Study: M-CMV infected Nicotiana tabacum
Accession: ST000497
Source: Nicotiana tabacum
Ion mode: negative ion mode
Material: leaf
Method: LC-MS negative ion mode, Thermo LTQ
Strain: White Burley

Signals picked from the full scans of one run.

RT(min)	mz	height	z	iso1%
0.62	326.9	1.5e4	-	-
0.62	344.9	1.4e4	-	-
0.62	438.8	1.3e4	-	-
0.62	404.9	1.3e4	-	-
0.62	342.9	1.2e4	-	-
0.62	418.9	1.2e4	-	-
0.62	265.0	1.1e4	-	-
0.62	83.0	9.5e3	-	-
0.62	421.0	7.8e3	-	-
0.63	135.0	7.4e5	1	6
0.63	99.0	1.7e5	-	-
0.63	105.1	7.0e4	-	-
0.63	196.9	6.7e4	-	-
0.63	252.8	5.8e4	-	-
0.63	171.0	3.3e4	-	-
0.63	227.0	2.6e4	-	-
0.63	234.9	2.5e4	-	-
0.63	167.0	2.4e4	-	-
0.63	229.0	1.7e4	-	-
0.63	309.0	1.5e4	-	-
0.63	382.9	1.4e4	1	37
0.63	283.0	1.2e4	-	-
0.63	233.0	1.1e4	-	-
0.63	109.0	1.1e4	-	-
0.63	201.1	9.9e3	-	-
0.63	141.0	9.5e3	-	-
0.63	270.2	9.3e3	-	-
0.63	111.1	9.1e3	-	-
0.63	220.0	7.7e3	-	-
0.63	349.0	7.5e3	-	-
0.64	235.9	2.9e4	-	-
0.64	254.0	2.0e4	-	-
0.64	198.0	2.0e4	-	-
0.64	138.0	1.8e4	-	-
0.64	236.9	1.5e4	-	-
0.64	104.1	1.3e4	-	-
0.64	360.7	1.3e4	-	-
0.64	205.0	9.7e3	-	-
0.64	247.1	8.5e3	-	-
0.64	237.9	8.3e3	-	-
0.64	310.0	7.5e3	-	-
0.64	131.0	1.1e5	-	-
0.64	502.8	1.2e4	1	32
0.64	336.8	1.1e4	-	-
0.64	334.8	9.0e3	-	-
0.64	337.9	8.8e3	-	-
0.64	292.1	8.7e3	-	-
0.65	162.9	2.6e5	1	6
0.65	162.0	1.8e5	-	-
0.65	125.0	1.1e5	1	9
0.65	262.8	5.5e4	-	-
0.65	263.8	5.3e4	-	-
0.65	261.8	4.2e4	-	-
0.65	260.9	3.5e4	-	-
0.65	362.9	2.3e4	-	-
0.65	364.8	2.3e4	-	-
0.65	363.8	1.8e4	-	-
0.65	465.8	1.7e4	1	31
0.65	361.9	1.4e4	-	-
0.65	464.7	1.2e4	-	-
0.65	463.7	1.2e4	-	-
0.65	501.6	8.1e3	-	-
0.65	603.8	7.8e3	-	-
0.66	123.9	5.9e5	-	-
0.66	246.0	4.4e4	-	-
0.66	208.0	3.2e4	-	-
0.66	245.0	3.0e4	-	-
0.66	108.0	1.7e4	-	-
0.66	346.9	1.0e4	-	-
0.66	345.9	9.8e3	-	-
0.66	446.8	8.9e3	-	-
0.66	287.1	1.4e4	-	-
0.67	145.1	3.6e5	-	-
0.67	249.1	1.1e5	1	9
0.67	370.0	4.4e4	1	25
0.67	118.1	4.1e4	-	-
0.67	318.2	3.0e4	1	26
0.67	286.1	2.8e4	-	-
0.67	557.0	1.9e4	1	25
0.67	248.1	1.6e4	-	-
0.67	268.0	1.5e4	-	-
0.67	315.1	1.3e4	1	26
0.67	317.2	1.0e4	-	-
0.67	595.0	9.3e3	-	-
0.67	554.0	9.1e3	-	-
0.67	291.1	8.7e3	-	-
0.67	285.2	8.6e3	-	-
0.67	378.1	8.5e3	-	-
0.67	330.3	8.0e3	-	-
0.67	513.0	7.9e3	-	-
0.68	186.1	9.2e5	1	7
0.68	185.1	1.7e5	-	-
0.68	332.2	1.5e5	1	18
0.68	373.1	1.4e5	1	24
0.68	325.1	7.3e4	1	16
0.68	149.1	4.5e4	-	-
0.68	372.2	4.2e4	-	-
0.68	411.1	3.8e4	1	18
0.68	123.1	3.6e4	-	-
0.68	102.1	3.4e4	-	-
